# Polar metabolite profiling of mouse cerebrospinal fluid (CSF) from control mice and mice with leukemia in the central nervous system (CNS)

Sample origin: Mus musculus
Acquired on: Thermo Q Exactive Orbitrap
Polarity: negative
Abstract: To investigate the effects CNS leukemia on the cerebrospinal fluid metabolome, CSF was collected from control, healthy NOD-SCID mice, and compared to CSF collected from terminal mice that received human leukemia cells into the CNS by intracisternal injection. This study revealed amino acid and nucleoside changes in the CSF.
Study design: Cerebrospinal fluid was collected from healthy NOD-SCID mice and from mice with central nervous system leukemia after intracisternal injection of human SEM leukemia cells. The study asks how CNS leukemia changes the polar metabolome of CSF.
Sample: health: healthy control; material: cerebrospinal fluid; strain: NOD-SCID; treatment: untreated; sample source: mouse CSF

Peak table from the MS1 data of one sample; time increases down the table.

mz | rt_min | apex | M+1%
181.054 | 2.00 | 1.0e6 | -
244.029 | 2.00 | 6.7e5 | -
515.991 | 2.00 | 6.5e5 | -
213.982 | 2.00 | 5.0e5 | -
166.040 | 2.00 | 4.3e5 | -
282.018 | 2.00 | 4.3e5 | -
354.962 | 2.02 | 4.5e6 | -
346.051 | 2.02 | 2.6e6 | 15
591.945 | 2.02 | 2.0e6 | 24
575.950 | 2.02 | 1.9e6 | 29
356.959 | 2.02 | 1.7e6 | 19
454.986 | 2.02 | 1.6e6 | 19
172.142 | 2.02 | 6.4e5 | -
780.967 | 2.02 | 4.4e5 | -
332.984 | 2.04 | 1.2e6 | 19
591.043 | 2.04 | 6.5e5 | 24
472.979 | 2.04 | 4.4e5 | 36
167.038 | 2.05 | 1.4e6 | -
212.012 | 2.05 | 1.2e6 | -
575.996 | 2.05 | 9.6e5 | -
257.982 | 2.05 | 8.7e5 | -
778.970 | 2.05 | 7.9e5 | -
443.171 | 2.05 | 7.0e5 | 25
449.049 | 2.05 | 5.5e5 | 40
362.958 | 2.05 | 4.9e5 | -
132.868 | 2.05 | 4.8e5 | -
306.995 | 2.05 | 4.6e5 | -
177.092 | 2.05 | 4.4e5 | -
355.966 | 2.07 | 6.0e5 | -
89.024 | 2.08 | 1.6e6 | -
233.075 | 2.08 | 8.5e5 | 16
389.128 | 2.08 | 6.8e5 | 22
250.064 | 2.08 | 5.5e5 | 24
279.045 | 2.08 | 4.3e5 | -
155.108 | 2.08 | 4.3e5 | -
682.016 | 2.10 | 3.3e6 | 31
344.027 | 2.10 | 4.4e5 | -
185.987 | 2.10 | 3.7e6 | -
242.176 | 2.10 | 3.2e6 | 15
120.067 | 2.10 | 2.9e6 | -
208.044 | 2.10 | 2.7e6 | 10
185.028 | 2.10 | 2.2e6 | -
517.023 | 2.10 | 1.8e6 | 21
137.978 | 2.10 | 8.6e5 | -
154.981 | 2.10 | 7.2e5 | -
255.045 | 2.10 | 6.5e5 | -
197.996 | 2.13 | 2.5e6 | -
517.990 | 2.13 | 2.3e6 | 27
275.136 | 2.13 | 1.5e6 | 12
209.009 | 2.13 | 1.1e6 | -
180.030 | 2.13 | 7.7e5 | -
199.994 | 2.13 | 7.3e5 | -
393.982 | 2.13 | 6.2e5 | 8
195.030 | 2.13 | 5.8e5 | -
289.932 | 2.13 | 5.6e5 | -
139.994 | 2.13 | 5.6e5 | -
277.581 | 2.13 | 4.7e5 | -
211.025 | 2.13 | 4.5e5 | -
185.118 | 2.13 | 4.4e5 | -
223.025 | 2.13 | 4.2e5 | -
321.985 | 2.13 | 4.2e5 | -
697.216 | 2.15 | 1.1e6 | 45
246.039 | 2.15 | 1.0e6 | -
435.033 | 2.15 | 6.4e5 | 8
312.055 | 2.15 | 5.9e5 | -
153.023 | 2.16 | 5.5e6 | -
299.041 | 2.16 | 3.5e6 | 14
304.113 | 2.16 | 3.4e6 | 20
481.997 | 2.16 | 1.6e6 | 16
237.125 | 2.16 | 1.1e6 | 17
171.103 | 2.16 | 9.0e5 | -
561.971 | 2.16 | 8.6e5 | 31
285.126 | 2.16 | 7.0e5 | -
170.979 | 2.16 | 5.9e5 | -
513.994 | 2.16 | 5.1e5 | 25
224.057 | 2.16 | 5.1e5 | -
157.087 | 2.16 | 4.8e5 | -
521.995 | 2.16 | 4.7e5 | 25
300.182 | 2.16 | 4.7e5 | -
646.988 | 2.18 | 3.9e6 | 27
394.118 | 2.18 | 7.5e5 | 30
661.058 | 2.18 | 3.3e6 | 29
115.076 | 2.18 | 3.1e6 | -
577.028 | 2.18 | 9.1e5 | 25
425.004 | 2.18 | 5.9e5 | -
421.018 | 2.21 | 4.8e5 | -
197.009 | 2.24 | 1.9e6 | 7
123.902 | 2.24 | 6.3e5 | -
208.025 | 2.29 | 1.4e6 | -
135.051 | 2.29 | 7.6e5 | -
135.061 | 2.29 | 7.3e5 | -
475.111 | 2.32 | 4.4e6 | 26
497.093 | 2.32 | 1.0e6 | -
129.056 | 2.37 | 4.1e6 | 6
135.051 | 2.37 | 7.9e5 | -
76.970 | 2.37 | 5.4e5 | -
201.973 | 2.37 | 4.8e5 | -
179.000 | 2.37 | 4.4e5 | -
155.986 | 2.40 | 4.9e6 | 9
199.976 | 2.40 | 1.7e6 | -
238.055 | 2.40 | 1.6e6 | 14
126.996 | 2.40 | 9.9e5 | -
140.035 | 2.40 | 8.0e5 | -
145.077 | 2.40 | 7.3e5 | -
125.988 | 2.40 | 6.2e5 | -
222.027 | 2.40 | 4.5e5 | -
197.049 | 2.40 | 4.4e5 | -
238.064 | 2.42 | 7.1e5 | 25
285.025 | 2.42 | 5.1e5 | 5
149.000 | 2.42 | 4.7e5 | -
106.017 | 2.42 | 4.7e5 | -
219.176 | 2.42 | 4.5e5 | -
196.025 | 2.42 | 4.4e5 | -
168.013 | 2.42 | 4.4e5 | -
193.025 | 2.45 | 1.6e6 | -
135.062 | 2.45 | 8.9e5 | -
259.034 | 2.45 | 8.8e5 | -
236.048 | 2.45 | 7.4e5 | -
123.010 | 2.45 | 6.0e5 | -
106.023 | 2.45 | 4.3e5 | -
369.047 | 2.48 | 4.0e6 | 19
107.061 | 2.48 | 4.0e6 | -
138.020 | 2.48 | 3.7e6 | -
151.051 | 2.48 | 2.1e6 | -
393.050 | 2.48 | 1.1e6 | 20
136.054 | 2.48 | 1.1e6 | -
119.062 | 2.48 | 7.6e5 | -
152.035 | 2.48 | 7.3e5 | -
112.986 | 2.48 | 6.3e5 | -
139.051 | 2.48 | 6.3e5 | -
257.030 | 2.48 | 5.8e5 | -
133.041 | 2.50 | 1.8e6 | -
137.036 | 2.50 | 1.2e6 | -
178.984 | 2.50 | 9.2e5 | -
105.046 | 2.50 | 5.5e5 | -
172.991 | 2.53 | 4.2e6 | -
120.067 | 2.53 | 2.9e6 | -
317.052 | 2.53 | 1.9e6 | -
167.046 | 2.53 | 1.4e6 | -
112.040 | 2.53 | 5.1e5 | -
129.019 | 2.56 | 3.2e6 | -
515.982 | 2.56 | 1.7e6 | -
122.025 | 2.56 | 9.7e5 | -
135.051 | 2.56 | 8.8e5 | -
163.051 | 2.56 | 7.3e5 | -
138.020 | 2.58 | 4.6e6 | -
171.012 | 2.58 | 1.4e6 | -
172.025 | 2.58 | 7.4e5 | -
329.052 | 2.58 | 7.3e5 | 19
483.023 | 2.58 | 6.9e5 | -
108.046 | 2.58 | 5.1e5 | -
179.000 | 2.61 | 9.6e5 | -
178.999 | 2.61 | 6.7e5 | -
289.029 | 2.61 | 4.4e5 | -
91.022 | 2.64 | 2.8e6 | -
85.030 | 2.64 | 1.0e6 | -
545.974 | 2.64 | 4.6e5 | -
237.041 | 2.64 | 4.5e5 | -
242.067 | 2.66 | 4.3e5 | -
161.989 | 2.66 | 4.1e6 | -
516.985 | 2.66 | 4.8e5 | -
225.040 | 2.69 | 1.7e6 | 10
355.031 | 2.69 | 7.2e5 | -
381.982 | 2.72 | 1.4e6 | 19
179.000 | 2.72 | 9.4e5 | -
149.000 | 2.72 | 6.8e5 | -
279.015 | 2.72 | 5.7e5 | -
240.052 | 2.72 | 5.2e5 | 3
138.020 | 2.74 | 5.4e6 | -
353.052 | 2.74 | 2.2e6 | 16
179.992 | 2.74 | 1.0e6 | -
165.993 | 2.74 | 6.9e5 | -
148.988 | 2.74 | 6.5e5 | -
139.007 | 2.74 | 6.2e5 | -
129.019 | 2.77 | 4.4e6 | 5
120.067 | 2.77 | 2.6e6 | -
197.009 | 2.77 | 1.9e6 | -
178.985 | 2.77 | 1.2e6 | -
149.994 | 2.77 | 8.7e5 | -
477.007 | 2.77 | 8.5e5 | 29
148.023 | 2.77 | 6.2e5 | -
222.970 | 2.77 | 4.5e5 | -
154.998 | 2.80 | 1.9e6 | 10
98.025 | 2.80 | 1.5e6 | -
131.071 | 2.80 | 1.3e6 | -
148.040 | 2.80 | 1.3e6 | -
179.056 | 2.80 | 9.7e5 | -
123.010 | 2.80 | 8.7e5 | -
133.051 | 2.80 | 5.6e5 | -
185.046 | 2.80 | 4.4e5 | -
364.061 | 2.82 | 1.3e6 | -
195.004 | 2.82 | 3.3e6 | -
109.041 | 2.82 | 1.2e6 | -
549.951 | 2.82 | 9.6e5 | 28
148.988 | 2.82 | 6.1e5 | -
151.998 | 2.85 | 1.2e6 | -
178.985 | 2.85 | 1.1e6 | -
121.983 | 2.85 | 7.4e5 | -
224.986 | 2.85 | 5.9e5 | -
214.018 | 2.85 | 4.2e5 | -
289.057 | 2.87 | 4.3e5 | -
310.003 | 2.88 | 1.7e6 | -
261.937 | 2.88 | 1.5e6 | -
295.010 | 2.88 | 1.1e6 | 15
179.989 | 2.88 | 1.0e6 | -
413.943 | 2.88 | 6.3e5 | 22
165.056 | 2.88 | 5.6e5 | -
84.009 | 2.88 | 4.9e5 | -
100.040 | 2.90 | 2.5e6 | -
186.041 | 2.90 | 5.6e5 | -
144.030 | 2.90 | 4.2e5 | -
115.040 | 2.93 | 5.4e6 | -
136.040 | 2.93 | 8.5e5 | -
126.012 | 2.93 | 8.1e5 | -
101.061 | 2.93 | 7.4e5 | -
223.980 | 2.93 | 5.3e5 | -
213.040 | 2.93 | 5.0e5 | -
118.030 | 2.93 | 4.9e5 | -
224.978 | 2.96 | 3.1e6 | -
188.986 | 2.96 | 2.2e6 | -
122.003 | 2.96 | 2.1e6 | -
120.009 | 2.96 | 1.0e6 | -
148.988 | 2.96 | 7.6e5 | -
335.041 | 2.96 | 6.1e5 | -
447.004 | 2.96 | 5.6e5 | -
446.939 | 2.96 | 4.5e5 | -
446.997 | 2.96 | 4.2e5 | -
209.009 | 2.98 | 1.7e6 | 13
468.954 | 2.98 | 1.6e6 | -
178.984 | 2.98 | 1.3e6 | -
87.009 | 2.98 | 7.9e5 | -
265.035 | 2.98 | 7.2e5 | -
192.013 | 2.98 | 4.3e5 | -
192.998 | 2.98 | 4.2e5 | -
99.009 | 3.01 | 4.7e6 | -
113.024 | 3.01 | 3.5e6 | -
141.019 | 3.01 | 2.5e6 | -
136.994 | 3.01 | 2.3e6 | -
122.995 | 3.01 | 1.5e6 | -
143.035 | 3.01 | 1.1e6 | -
229.035 | 3.01 | 1.0e6 | -
116.035 | 3.01 | 7.7e5 | -
408.005 | 3.01 | 7.7e5 | -
239.020 | 3.01 | 5.7e5 | -
148.062 | 3.01 | 5.1e5 | -
222.973 | 3.01 | 4.6e5 | -
195.030 | 3.01 | 4.4e5 | -
241.036 | 3.04 | 1.7e6 | 12
742.956 | 3.04 | 1.6e6 | 34
348.978 | 3.04 | 1.3e6 | 31
178.985 | 3.04 | 1.2e6 | -
194.046 | 3.04 | 1.2e6 | -
166.051 | 3.04 | 1.1e6 | -
123.010 | 3.04 | 9.0e5 | -
179.046 | 3.04 | 8.9e5 | -
346.981 | 3.04 | 7.9e5 | 19
149.000 | 3.04 | 7.6e5 | -
125.036 | 3.04 | 7.5e5 | -
483.036 | 3.04 | 7.3e5 | -
327.036 | 3.04 | 6.6e5 | -
232.987 | 3.04 | 5.9e5 | -
165.019 | 3.06 | 8.5e5 | -
211.025 | 3.06 | 8.1e5 | -
453.025 | 3.06 | 6.9e5 | -
408.997 | 3.06 | 4.6e5 | -
173.018 | 3.06 | 4.4e5 | -
261.062 | 3.06 | 4.2e5 | -
407.002 | 3.12 | 4.4e6 | -
397.948 | 3.12 | 1.8e6 | -
366.970 | 3.12 | 1.4e6 | -
370.973 | 3.12 | 1.0e6 | -
139.051 | 3.12 | 8.8e5 | -
125.900 | 3.12 | 7.5e5 | -
307.067 | 3.12 | 6.8e5 | 18
563.020 | 3.12 | 6.3e5 | 26
270.062 | 3.12 | 5.9e5 | -
442.933 | 3.12 | 5.2e5 | 22
123.902 | 3.14 | 2.1e6 | -
315.036 | 3.14 | 1.1e6 | -
212.835 | 3.14 | 1.0e6 | -
149.994 | 3.14 | 7.7e5 | -
216.831 | 3.14 | 5.6e5 | -
399.058 | 3.14 | 4.7e5 | -
424.958 | 3.14 | 4.2e5 | 9
339.029 | 3.17 | 1.2e6 | -
298.943 | 3.17 | 9.2e5 | -
287.041 | 3.17 | 7.6e5 | -
105.936 | 3.17 | 6.7e5 | -
194.869 | 3.17 | 5.8e5 | -
196.867 | 3.17 | 4.7e5 | -
415.007 | 3.20 | 1.4e6 | -
214.833 | 3.20 | 1.2e6 | -
221.801 | 3.20 | 1.0e6 | -
396.999 | 3.20 | 8.1e5 | -
225.796 | 3.20 | 7.8e5 | -
371.017 | 3.20 | 6.8e5 | 16
535.078 | 3.20 | 6.3e5 | 46
269.039 | 3.20 | 5.5e5 | -
481.063 | 3.20 | 5.3e5 | -
153.031 | 3.20 | 4.9e5 | -
295.885 | 3.20 | 4.5e5 | -
259.046 | 3.22 | 1.9e6 | -
533.992 | 3.22 | 3.6e6 | 24
362.993 | 3.22 | 2.2e6 | 15
223.798 | 3.22 | 1.4e6 | -
275.013 | 3.22 | 1.3e6 | 13
182.046 | 3.22 | 7.9e5 | -
125.900 | 3.22 | 7.2e5 | -
205.832 | 3.22 | 6.7e5 | -
491.884 | 3.22 | 6.3e5 | -
203.834 | 3.22 | 6.0e5 | -
195.041 | 3.22 | 5.5e5 | -
297.883 | 3.22 | 4.7e5 | -
226.036 | 3.22 | 4.6e5 | -
128.035 | 3.25 | 3.3e6 | -
209.057 | 3.25 | 1.5e6 | -
253.047 | 3.25 | 1.0e6 | -
123.010 | 3.25 | 6.5e5 | -
131.035 | 3.25 | 5.8e5 | -
149.002 | 3.25 | 5.3e5 | -
189.041 | 3.25 | 5.1e5 | -
449.011 | 3.25 | 4.9e5 | -
132.868 | 3.25 | 4.9e5 | -
114.936 | 3.25 | 4.2e5 | -
198.041 | 3.28 | 2.2e6 | -
113.036 | 3.28 | 2.0e6 | -
154.015 | 3.28 | 1.6e6 | -
179.000 | 3.28 | 1.2e6 | -
286.920 | 3.28 | 4.4e5 | -
253.036 | 3.28 | 4.4e5 | -
220.019 | 3.30 | 4.9e6 | -
124.040 | 3.30 | 1.3e6 | -
199.025 | 3.30 | 1.2e6 | -
178.984 | 3.30 | 1.1e6 | -
110.025 | 3.30 | 9.9e5 | -
125.024 | 3.30 | 9.5e5 | -
149.000 | 3.30 | 7.4e5 | -
196.062 | 3.30 | 7.2e5 | -
125.900 | 3.30 | 7.0e5 | -
169.014 | 3.30 | 6.5e5 | -
378.989 | 3.30 | 6.2e5 | 9
251.067 | 3.30 | 6.0e5 | -
386.816 | 3.30 | 5.1e5 | -
100.986 | 3.30 | 4.9e5 | -
413.030 | 3.33 | 9.2e5 | -
154.051 | 3.33 | 8.0e5 | -
255.051 | 3.33 | 6.0e5 | -
151.993 | 3.33 | 5.8e5 | -
216.933 | 3.33 | 5.7e5 | -
170.046 | 3.33 | 4.7e5 | -
166.985 | 3.33 | 4.6e5 | -
222.971 | 3.33 | 4.5e5 | -
222.973 | 3.33 | 4.3e5 | -
113.036 | 3.36 | 3.9e6 | -
490.882 | 3.36 | 3.0e6 | -
110.991 | 3.36 | 2.9e6 | -
225.040 | 3.36 | 1.1e6 | -
209.003 | 3.36 | 1.1e6 | -
492.877 | 3.36 | 7.2e5 | -
105.022 | 3.36 | 4.9e5 | -
223.025 | 3.37 | 3.4e6 | 14
245.067 | 3.37 | 6.3e5 | -
392.986 | 3.38 | 4.7e6 | 17
257.030 | 3.38 | 2.6e6 | -
122.003 | 3.38 | 2.1e6 | -
171.030 | 3.38 | 1.6e6 | -
470.051 | 3.38 | 5.5e5 | -
202.036 | 3.38 | 4.9e5 | -
71.014 | 3.41 | 2.4e6 | -
167.035 | 3.41 | 7.1e5 | -
428.041 | 3.41 | 5.8e5 | -
369.047 | 3.41 | 4.8e5 | -
260.923 | 3.44 | 1.2e6 | -
215.056 | 3.44 | 9.7e5 | -
123.008 | 3.44 | 6.5e5 | -
305.069 | 3.44 | 4.4e5 | -
147.030 | 3.46 | 3.4e6 | -
151.005 | 3.46 | 1.7e6 | -
88.004 | 3.46 | 9.3e5 | -
886.858 | 3.46 | 8.3e5 | -
130.051 | 3.46 | 7.7e5 | -
126.020 | 3.46 | 6.6e5 | -
138.002 | 3.46 | 5.5e5 | -
149.994 | 3.46 | 5.3e5 | -
276.044 | 3.46 | 5.2e5 | -
163.025 | 3.46 | 5.1e5 | -
133.994 | 3.49 | 8.0e5 | -
204.981 | 3.49 | 7.8e5 | -
174.997 | 3.49 | 6.4e5 | -
298.943 | 3.49 | 6.3e5 | -
462.900 | 3.51 | 9.7e5 | -
168.966 | 3.51 | 7.5e5 | -
348.981 | 3.51 | 7.5e5 | -
126.987 | 3.51 | 5.0e5 | -
167.989 | 3.51 | 4.4e5 | -
366.980 | 3.53 | 1.8e6 | -
584.909 | 3.53 | 6.6e5 | -
107.991 | 3.54 | 4.8e6 | -
170.009 | 3.54 | 3.9e6 | -
552.936 | 3.54 | 2.9e6 | 21
